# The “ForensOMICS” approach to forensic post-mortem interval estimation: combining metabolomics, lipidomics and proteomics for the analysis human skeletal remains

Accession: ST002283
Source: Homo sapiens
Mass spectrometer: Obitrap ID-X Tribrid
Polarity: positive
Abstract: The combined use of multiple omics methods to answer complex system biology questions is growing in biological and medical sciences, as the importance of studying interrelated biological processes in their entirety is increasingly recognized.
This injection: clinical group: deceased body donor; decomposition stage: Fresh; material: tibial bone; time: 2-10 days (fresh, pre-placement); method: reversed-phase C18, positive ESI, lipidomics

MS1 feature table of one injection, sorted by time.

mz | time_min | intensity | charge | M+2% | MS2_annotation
791.5611 | 1.29 | 7.6e6 | 1 | 5 |
804.4903 | 1.94 | 5.3e6 | 1 | 17 |
848.5162 | 1.94 | 4.6e6 | 1 | 14 |
530.3490 | 2.35 | 2.5e7 | 1 | 6 |
485.2915 | 2.35 | 7.0e6 | 1 | 6 |
496.3413 | 2.39 | 9.0e7 | 1 | 4 |
518.3231 | 2.39 | 4.7e6 | 1 | - | LPC 16:0, C24H50NO7P [M+Na]+
522.3566 | 2.44 | 2.1e7 | 1 | 4 | LPC 18:1, C26H52NO7P [M+H]+
755.5324 | 2.47 | 5.7e6 | 2 | - |
711.5064 | 2.49 | 7.9e6 | 2 | - |
733.5195 | 2.49 | 7.4e6 | 2 | - |
689.4936 | 2.54 | 9.2e6 | 2 | - |
667.4804 | 2.54 | 8.0e6 | 2 | - |
645.4673 | 2.58 | 9.6e6 | 2 | - |
482.3622 | 2.59 | 8.3e6 | 1 | 4 |
623.4539 | 2.63 | 1.0e7 | 2 | - |
601.4409 | 2.63 | 8.5e6 | 2 | - |
508.3775 | 2.63 | 8.3e6 | 1 | - |
579.4276 | 2.66 | 5.8e6 | 2 | - |
557.4145 | 2.72 | 5.7e6 | 2 | - |
535.4015 | 2.75 | 5.8e6 | 2 | - |
524.3724 | 2.80 | 5.7e7 | 1 | 6 | LPC 18:0, C26H54NO7P [M+H]+
813.5746 | 2.85 | 8.0e6 | 2 | - |
835.5874 | 2.85 | 4.7e6 | 2 | - |
769.5484 | 2.86 | 1.6e7 | 2 | - |
791.5614 | 2.86 | 1.3e7 | 2 | - |
748.5381 | 2.87 | 5.6e6 | 1 | - |
747.5353 | 2.91 | 1.5e7 | 2 | - |
726.5247 | 2.91 | 5.5e6 | 1 | - |
725.5220 | 2.96 | 1.4e7 | 2 | - |
681.4958 | 3.02 | 2.9e7 | 2 | - |
659.4830 | 3.02 | 2.3e7 | 1 | - |
703.5088 | 3.02 | 2.0e7 | 2 | - |
659.9846 | 3.07 | 1.6e7 | 1 | - |
637.4696 | 3.10 | 1.7e7 | 2 | - |
615.4561 | 3.14 | 1.7e7 | 2 | - |
593.4431 | 3.20 | 1.8e7 | 2 | - |
571.4301 | 3.20 | 1.3e7 | - | - |
571.9319 | 3.25 | 8.0e6 | 1 | - |
1124.8257 | 3.25 | 4.9e6 | 1 | 26 |
549.4172 | 3.29 | 7.9e6 | - | - |
527.4040 | 3.32 | 9.6e6 | 2 | - |
1036.7722 | 3.32 | 9.1e6 | 1 | 25 |
1080.7991 | 3.32 | 6.3e6 | 1 | 23 |
755.5328 | 3.32 | 5.2e6 | - | - |
549.9189 | 3.32 | 5.0e6 | 2 | - |
992.7462 | 3.40 | 8.0e6 | 1 | 33 |
686.5578 | 3.40 | 5.3e6 | - | - |
505.3912 | 3.40 | 5.1e6 | 2 | - |
948.7200 | 3.48 | 5.4e6 | 1 | - |
904.6940 | 3.53 | 5.6e6 | 1 | 17 |
860.6679 | 3.57 | 5.7e6 | 1 | 14 |
696.5782 | 4.57 | 5.9e6 | 1 | - |
668.5475 | 4.58 | 5.2e6 | 1 | - |
994.7555 | 4.79 | 4.8e6 | 1 | - |
812.6250 | 4.79 | 4.6e6 | 1 | 25 |
838.6403 | 4.81 | 5.6e6 | 1 | - |
675.5452 | 5.27 | 1.5e7 | 1 | 9 | C37H75N2O6P [M+H]+
701.5610 | 5.40 | 1.8e7 | 1 | 9 | C39H78N2O6P+
668.5477 | 5.48 | 5.2e6 | 1 | - |
696.5790 | 5.48 | 5.1e6 | - | - |
531.4090 | 5.69 | 5.3e7 | 1 | 5 | C30H59O5S+
576.4667 | 5.69 | 3.5e7 | 1 | 8 | C32H66NO5S+
553.3910 | 5.69 | 6.1e6 | 1 | - |
678.5680 | 5.75 | 9.6e6 | 1 | - | C41H76NO6+
689.5606 | 5.84 | 1.2e7 | 1 | - |
652.5526 | 5.90 | 5.6e6 | 1 | - |
678.5683 | 5.98 | 8.5e6 | 1 | - |
822.6461 | 6.24 | 6.6e6 | - | - |
656.5827 | 6.31 | 4.7e6 | 1 | - |
654.5677 | 6.32 | 9.5e6 | 1 | - |
850.6767 | 6.32 | 6.4e6 | 1 | - |
682.5984 | 6.36 | 5.2e6 | 1 | - | C41H80NO6+
703.5761 | 6.42 | 4.1e8 | 1 | 10 |
725.5581 | 6.42 | 1.7e7 | 1 | 11 |
732.5545 | 6.47 | 1.2e7 | 1 | 12 |
680.5836 | 6.47 | 4.5e6 | 1 | - |
798.6455 | 6.51 | 7.5e6 | - | - |
824.6616 | 6.58 | 1.3e7 | 1 | - |
729.5921 | 6.58 | 7.8e6 | 1 | 12 | C41H81N2O6P [M+H]+
796.6305 | 6.58 | 6.4e6 | 1 | - |
852.6922 | 6.58 | 5.9e6 | 1 | - |
758.5701 | 6.68 | 3.6e7 | 1 | 13 | C42H81NO8P+
705.5920 | 6.81 | 3.6e7 | 1 | 11 | C39H82N2O6P+
826.6764 | 6.84 | 6.0e6 | 1 | - |
536.1665 | 6.94 | 6.2e6 | 1 | 31 |
717.5919 | 6.95 | 1.5e7 | 1 | 11 |
936.7495 | 7.15 | 2.1e7 | 1 | - |
962.7658 | 7.15 | 1.6e7 | 1 | - |
908.7190 | 7.15 | 1.5e7 | 1 | - |
964.7801 | 7.15 | 1.4e7 | - | - |
980.7754 | 7.15 | 8.6e6 | 1 | - |
952.7444 | 7.15 | 8.4e6 | 1 | - |
978.7602 | 7.15 | 8.4e6 | 1 | - |
954.7590 | 7.15 | 7.4e6 | 1 | - |
892.7237 | 7.15 | 5.9e6 | 1 | - |
866.7077 | 7.15 | 4.8e6 | 1 | - |
934.7349 | 7.18 | 1.2e7 | 1 | - |
628.5521 | 7.22 | 4.8e6 | 1 | - |
654.5681 | 7.30 | 4.8e6 | 1 | - |
